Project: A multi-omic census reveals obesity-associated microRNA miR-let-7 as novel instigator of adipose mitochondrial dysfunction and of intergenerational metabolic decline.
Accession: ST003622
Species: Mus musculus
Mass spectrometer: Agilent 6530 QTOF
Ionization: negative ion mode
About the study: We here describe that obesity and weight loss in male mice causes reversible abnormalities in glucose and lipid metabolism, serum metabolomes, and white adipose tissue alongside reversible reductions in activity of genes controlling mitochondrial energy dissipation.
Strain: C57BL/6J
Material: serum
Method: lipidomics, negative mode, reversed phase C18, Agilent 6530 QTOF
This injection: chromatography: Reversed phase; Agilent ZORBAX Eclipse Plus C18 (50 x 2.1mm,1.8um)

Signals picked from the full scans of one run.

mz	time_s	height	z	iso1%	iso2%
668.616	450	4.3e3	-	-	-
723.565	450	3.3e3	-	-	-
704.617	451	1.4e4	1	52	17
680.582	451	5.4e3	1	58	44
758.604	451	5.0e3	1	53	17
707.597	451	3.0e3	-	-	-
724.643	454	1.1e4	1	47	17
664.623	454	6.2e3	1	50	-
666.604	455	7.9e3	1	43	-
778.616	455	5.7e3	1	54	19
700.602	455	4.9e3	-	-	-
692.618	459	9.5e3	1	47	-
668.587	459	3.1e3	-	-	-
870.702	459	2.3e4	1	56	22
846.658	459	1.1e4	1	58	52
952.705	459	8.0e3	1	53	24
810.681	460	3.2e4	1	56	16
873.684	460	6.5e3	1	54	21
900.713	460	3.9e3	1	58	27
924.674	460	9.7e3	1	57	21
970.666	460	3.6e3	1	72	35
984.741	463	3.3e3	1	60	-
59.077	464	3.7e3	-	-	-
709.651	467	3.3e3	-	-	-
713.647	469	4.6e3	1	34	-
688.599	469	3.1e3	1	53	-
712.644	470	9.7e3	-	-	-
652.622	470	5.7e3	1	48	15
529.461	470	3.2e5	1	37	8
666.603	471	3.8e3	1	59	-
680.618	472	1.1e5	1	46	-
620.596	472	1.4e4	1	55	13
656.574	472	2.5e4	1	46	43
734.591	473	7.8e3	1	51	-
711.629	474	3.0e3	-	-	-
706.634	476	1.3e5	1	47	13
682.594	476	4.0e4	1	56	46
709.615	476	1.7e4	1	53	17
646.612	477	1.7e4	1	51	14
760.606	477	1.3e4	1	49	16
736.643	477	6.5e3	1	48	-
527.445	483	3.6e4	1	38	-
682.621	485	9.8e3	1	53	-
684.601	486	3.4e3	-	-	-
666.638	488	7.8e3	1	56	17
729.637	488	3.2e3	-	-	-
726.659	489	1.2e4	1	51	16
780.632	489	5.2e3	1	51	-
248.960	489	3.3e3	-	-	-
702.615	489	4.5e3	1	46	46
709.644	490	3.6e3	-	-	-
1012.774	491	3.1e3	1	78	-
634.612	492	5.3e3	1	46	15
752.675	492	3.2e3	-	-	-
694.634	492	3.8e4	1	47	18
670.589	492	1.2e4	1	49	45
748.606	492	5.3e3	1	49	21
697.616	493	6.2e3	1	50	15
736.680	502	4.1e3	1	49	-
711.655	505	5.9e3	-	-	-
738.662	510	5.1e3	1	58	-
708.649	511	9.9e4	1	48	14
684.605	511	2.9e4	1	46	44
711.632	511	1.5e4	1	47	13
648.628	511	1.3e4	1	47	13
762.621	511	1.1e4	1	51	15
724.679	521	4.1e3	1	56	-
711.665	523	3.3e3	-	-	-
722.665	524	4.7e3	1	55	-
754.691	525	3.0e3	1	57	-
738.696	538	6.0e3	1	42	17
276.991	547	3.1e3	-	-	-
141.112	564	3.0e4	-	-	-
374.992	564	3.3e3	1	19	-
456.995	583	3.4e3	-	-	-
248.960	592	3.9e3	-	-	-
422.130	597	3.1e3	-	-	-
305.214	629	3.2e3	-	-	-
775.612	640	3.7e3	1	67	35
300.011	640	3.1e3	-	-	-
155.000	642	3.4e3	-	-	-
265.147	673	5.5e3	-	-	-
253.216	673	4.2e3	1	25	-
309.174	674	3.2e3	-	-	-
305.214	675	5.7e3	-	-	-
282.251	677	3.1e3	-	-	-
155.001	689	3.2e3	-	-	-
283.031	691	3.4e3	-	-	-
320.998	697	3.3e3	-	-	-
387.193	731	3.2e3	-	-	-
321.000	738	3.7e3	-	-	-
293.175	740	3.5e3	-	-	-
283.033	743	3.3e3	-	-	-
447.018	749	3.0e3	-	-	-
288.013	751	3.4e3	-	-	-
305.215	757	4.0e3	-	-	-
288.013	763	3.9e3	-	-	-
283.032	764	3.0e3	-	-	-
305.216	769	4.2e3	-	-	-
113.071	769	3.1e3	-	-	-
